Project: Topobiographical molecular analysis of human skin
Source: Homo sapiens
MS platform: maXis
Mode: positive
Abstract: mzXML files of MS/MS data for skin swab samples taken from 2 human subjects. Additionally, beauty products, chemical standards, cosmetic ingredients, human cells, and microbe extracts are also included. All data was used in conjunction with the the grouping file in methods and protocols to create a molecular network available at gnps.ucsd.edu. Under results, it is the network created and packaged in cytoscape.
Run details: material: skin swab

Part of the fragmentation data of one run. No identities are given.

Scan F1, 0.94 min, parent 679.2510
365.1322(1000)
337.1029(700)
366.1389(457)
338.1114(190)
367.1431(120)
205.0976(92)
310.0032(73)
461.0951(73)
106.0336(70)
565.0891(70)

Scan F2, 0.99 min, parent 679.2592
365.1335(1000)
337.1021(405)
366.1375(241)
338.1070(142)
379.8625(55)
339.1042(53)
320.0740(51)
385.2209(51)
146.0612(49)
287.0070(49)

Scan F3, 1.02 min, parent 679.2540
365.1333(1000)
337.1022(494)
366.1386(250)
338.1054(78)
123.0459(60)
528.6025(60)
592.1552(56)
299.1263(54)
325.1554(54)
437.1401(54)

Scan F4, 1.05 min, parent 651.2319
337.1016(1000)
338.1107(248)
365.1354(111)
355.0483(81)
397.1468(81)
507.5744(77)
629.5399(77)
567.0613(70)
161.0630(67)
339.1101(67)

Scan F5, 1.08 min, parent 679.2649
365.1335(1000)
337.1028(961)
366.1379(518)
338.1071(265)
490.0844(96)
261.0185(72)
414.0304(72)
429.1254(69)
482.9758(66)
543.9426(66)

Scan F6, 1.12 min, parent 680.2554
365.1337(1000)
337.1031(727)
366.1368(228)
338.1043(185)
367.1362(82)
383.0949(59)
321.0991(48)
271.0840(43)
385.2287(43)
198.0440(40)

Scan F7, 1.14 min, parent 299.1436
177.0896(1000)
105.0341(418)
178.0932(252)
257.2478(161)
258.2498(133)
275.2617(112)
239.2399(105)
123.0427(98)
221.2182(61)
106.0335(58)

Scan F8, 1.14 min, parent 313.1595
177.0891(1000)
149.0589(904)
105.0324(563)
313.1598(280)
203.0640(89)
233.2142(89)
263.2009(89)
106.0397(75)
123.0438(75)
283.8732(75)

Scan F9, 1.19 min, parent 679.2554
365.1346(1000)
337.1027(695)
366.1352(232)
338.1077(102)
369.1056(58)
367.1400(46)
385.2598(46)
202.1725(44)
457.1034(41)
385.0257(40)

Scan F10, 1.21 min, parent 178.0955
105.0318(1000)
123.0425(438)
178.0934(275)
106.0374(257)
123.0804(240)
129.0205(152)
99.0803(146)
120.0867(140)
125.0655(140)
77.8991(134)

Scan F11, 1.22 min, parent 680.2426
365.1335(1000)
337.1021(461)
366.1376(182)
338.1048(89)
367.1380(67)
383.0894(60)
333.1447(58)
199.0617(53)
381.2549(53)
531.1196(51)

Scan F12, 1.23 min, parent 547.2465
205.0953(1000)
188.0690(713)
337.0983(413)
189.0717(307)
365.1323(198)
527.4987(157)
146.0583(154)
233.0790(109)
249.0559(96)
534.0146(96)
